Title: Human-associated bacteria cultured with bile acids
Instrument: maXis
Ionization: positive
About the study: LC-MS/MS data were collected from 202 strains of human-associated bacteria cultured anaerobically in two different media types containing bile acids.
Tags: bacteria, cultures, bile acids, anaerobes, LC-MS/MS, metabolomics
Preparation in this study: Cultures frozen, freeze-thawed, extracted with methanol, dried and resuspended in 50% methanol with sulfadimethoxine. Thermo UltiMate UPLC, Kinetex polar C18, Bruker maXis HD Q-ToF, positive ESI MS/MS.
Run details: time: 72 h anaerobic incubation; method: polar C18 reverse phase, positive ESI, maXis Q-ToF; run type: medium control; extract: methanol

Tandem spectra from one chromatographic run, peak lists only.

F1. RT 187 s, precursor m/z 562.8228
171.148 | 100
199.105 | 70
208.109 | 42
227.104 | 84
245.125 | 48
342.181 | 55
344.184 | 97
455.269 | 64
472.289 | 60
555.333 | 44

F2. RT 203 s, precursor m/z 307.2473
92.050 | 22
108.045 | 50
154.057 | 11
155.073 | 12
156.013 | 100
156.077 | 83
173.060 | 21
173.986 | 10
218.007 | 9
245.110 | 9

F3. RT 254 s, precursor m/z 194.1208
95.088 | 11
107.049 | 89
108.053 | 22
135.044 | 100
136.045 | 24
136.931 | 10
137.062 | 15
138.966 | 11
174.991 | 11
192.085 | 10

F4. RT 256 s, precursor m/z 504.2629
123.115 | 5
341.030 | 6
386.977 | 6
439.165 | 5
442.266 | 7
469.258 | 8
471.062 | 5
486.248 | 24
487.253 | 8
504.261 | 100

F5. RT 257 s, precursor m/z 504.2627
135.009 | 10
200.066 | 9
231.113 | 10
256.132 | 11
303.867 | 10
320.901 | 9
408.954 | 11
486.250 | 12
487.228 | 9
504.265 | 100

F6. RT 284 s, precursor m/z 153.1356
90.904 | 9
92.897 | 19
95.061 | 11
96.078 | 5
97.075 | 5
102.926 | 11
111.042 | 8
118.919 | 7
153.139 | 100

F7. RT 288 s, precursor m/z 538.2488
184.073 | 14
300.070 | 9
410.828 | 9
423.198 | 8
489.865 | 8
502.242 | 13
518.310 | 9
519.333 | 8
520.250 | 22
538.247 | 100

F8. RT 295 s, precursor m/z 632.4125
355.263 | 100
356.266 | 23
357.268 | 4
373.274 | 19
374.276 | 7
431.274 | 5
447.244 | 12
465.251 | 21
466.256 | 6
483.263 | 6

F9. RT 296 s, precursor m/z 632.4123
337.250 | 5
355.264 | 100
356.265 | 25
373.273 | 25
374.273 | 6
431.280 | 12
447.244 | 14
465.254 | 27
466.253 | 7
483.258 | 7

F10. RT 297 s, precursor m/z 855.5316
192.034 | 6
431.272 | 6
447.243 | 49
448.253 | 8
465.256 | 68
466.257 | 20
483.267 | 34
603.645 | 6
769.364 | 7
855.534 | 100

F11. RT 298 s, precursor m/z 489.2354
355.260 | 25
411.216 | 28
429.234 | 38
431.272 | 49
432.277 | 20
433.246 | 20
435.249 | 21
447.238 | 61
465.252 | 100
483.259 | 28

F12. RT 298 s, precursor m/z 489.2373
80.949 | 19
355.267 | 16
411.220 | 22
429.231 | 15
431.280 | 31
447.246 | 64
453.257 | 23
465.250 | 100
466.253 | 29
483.259 | 20

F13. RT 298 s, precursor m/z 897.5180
355.265 | 8
427.189 | 5
431.275 | 15
432.283 | 6
453.260 | 9
489.237 | 100
490.241 | 20
491.236 | 30
492.240 | 7
861.541 | 7

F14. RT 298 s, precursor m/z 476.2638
355.266 | 100
356.268 | 11
395.246 | 8
432.279 | 12
447.237 | 47
448.237 | 9
465.250 | 47
466.256 | 18
467.256 | 9
473.297 | 8

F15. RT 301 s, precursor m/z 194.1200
94.946 | 12
106.979 | 11
107.049 | 70
110.073 | 12
135.043 | 100
136.047 | 31
148.110 | 13
153.002 | 12
172.090 | 11
188.924 | 28

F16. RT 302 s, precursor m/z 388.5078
123.121 | 15
133.104 | 13
147.114 | 15
173.131 | 11
183.124 | 12
229.113 | 13
245.152 | 13
271.076 | 11
278.885 | 12
355.263 | 100

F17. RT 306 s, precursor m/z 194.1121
91.053 | 6
102.951 | 9
107.049 | 36
135.043 | 100
136.047 | 20
139.109 | 7
150.934 | 11
153.960 | 7
154.942 | 9
172.951 | 13

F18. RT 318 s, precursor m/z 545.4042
80.947 | 18
145.100 | 12
266.873 | 13
276.868 | 11
306.929 | 11
324.915 | 10
343.182 | 11
350.850 | 12
463.992 | 10
545.402 | 100

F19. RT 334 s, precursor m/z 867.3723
165.127 | 9
413.912 | 9
421.110 | 9
438.205 | 9
453.167 | 100
454.165 | 37
455.165 | 20
456.173 | 12
480.473 | 11
509.830 | 9

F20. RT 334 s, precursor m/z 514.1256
86.098 | 20
124.999 | 20
144.992 | 7
164.933 | 10
184.076 | 100
190.911 | 7
254.930 | 9
318.033 | 7
446.245 | 7
453.176 | 9

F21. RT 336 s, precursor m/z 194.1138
91.054 | 7
95.049 | 8
107.051 | 52
108.054 | 20
109.927 | 14
121.030 | 8
135.044 | 100
149.057 | 8
152.008 | 8
188.923 | 12

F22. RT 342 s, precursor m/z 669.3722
132.012 | 8
336.870 | 8
442.686 | 8
465.261 | 11
469.836 | 9
543.010 | 8
553.012 | 8
573.251 | 8
580.302 | 11
669.368 | 100

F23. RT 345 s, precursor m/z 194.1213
107.050 | 100
133.954 | 7
135.044 | 44
136.010 | 8
136.049 | 8
143.061 | 10
147.084 | 9
154.934 | 9
170.912 | 13
194.119 | 21

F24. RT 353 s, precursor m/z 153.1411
85.945 | 9
95.882 | 8
96.082 | 16
109.939 | 8
110.065 | 7
114.064 | 7
115.940 | 13
125.105 | 7
141.929 | 9
153.139 | 100

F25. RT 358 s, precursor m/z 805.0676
357.279 | 6
415.282 | 100
416.286 | 21
433.293 | 18
434.295 | 4
608.419 | 6
608.921 | 4

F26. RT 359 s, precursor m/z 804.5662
357.279 | 7
415.282 | 100
416.285 | 18
433.292 | 17
434.295 | 3
608.418 | 5
608.923 | 3
609.424 | 2

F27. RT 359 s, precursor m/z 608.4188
357.279 | 100
358.280 | 29
394.262 | 4
421.277 | 3
431.245 | 15
432.244 | 5
449.256 | 23
450.262 | 6
467.267 | 10
468.271 | 4

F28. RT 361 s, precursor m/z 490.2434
357.280 | 35
358.280 | 19
409.181 | 25
411.194 | 100
412.201 | 41
413.204 | 19
429.204 | 51
431.244 | 22
432.249 | 27
449.256 | 30

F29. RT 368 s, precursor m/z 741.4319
115.965 | 8
144.106 | 8
156.071 | 7
246.953 | 7
381.144 | 11
422.758 | 10
542.318 | 10
565.602 | 7
677.372 | 8
741.434 | 100

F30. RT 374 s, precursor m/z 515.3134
86.095 | 8
104.107 | 58
146.981 | 28
184.072 | 5
313.275 | 18
313.837 | 3
329.651 | 3
396.959 | 3
459.248 | 100
460.255 | 23
